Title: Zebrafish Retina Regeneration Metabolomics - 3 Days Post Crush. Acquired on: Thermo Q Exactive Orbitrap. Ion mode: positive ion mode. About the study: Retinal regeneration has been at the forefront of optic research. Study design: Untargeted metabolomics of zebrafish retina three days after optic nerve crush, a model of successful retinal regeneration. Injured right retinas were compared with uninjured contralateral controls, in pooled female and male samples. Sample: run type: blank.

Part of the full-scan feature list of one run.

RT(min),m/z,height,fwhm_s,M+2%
5.59,156.063,2.2e4,8,-
5.61,185.116,4.4e4,21,-
5.61,426.831,3.2e4,15,-
5.61,484.834,2.6e4,19,-
5.61,302.889,2.5e4,20,-
5.61,346.880,2.3e4,18,-
5.63,281.910,2.7e4,15,-
5.65,115.131,3.8e4,95,-
5.65,103.039,2.5e4,31,-
5.65,438.863,2.1e4,6,-
5.66,156.948,2.6e4,29,-
5.66,108.074,2.4e4,40,-
5.66,435.823,2.0e4,7,-
5.66,537.165,1.8e4,7,-
5.68,304.895,4.2e4,27,-
5.68,128.071,3.5e4,38,-
5.68,514.837,3.4e4,10,-
5.68,147.169,2.4e4,16,-
5.70,504.847,5.3e4,9,-
5.70,306.894,4.9e4,28,-
5.70,128.954,3.8e4,24,-
5.70,90.055,2.4e4,61,-
5.70,303.892,2.3e4,10,-
5.70,293.196,2.1e4,19,-
5.70,248.230,1.6e4,10,-
5.72,106.951,5.4e4,29,-
5.72,156.150,4.3e4,22,-
5.72,116.127,3.9e4,87,-
5.72,169.986,3.8e4,8,-
5.72,385.840,3.4e4,10,-
5.72,201.112,2.2e4,17,-
5.73,492.884,4.1e4,12,-
5.73,88.040,2.6e4,61,-
5.73,86.097,2.2e4,13,-
5.75,474.940,4.6e4,9,-
5.75,182.165,3.8e4,15,-
5.75,310.913,3.3e4,9,-
5.75,192.138,2.9e4,148,-
5.75,560.871,2.6e4,6,-
5.75,160.181,2.4e4,12,-
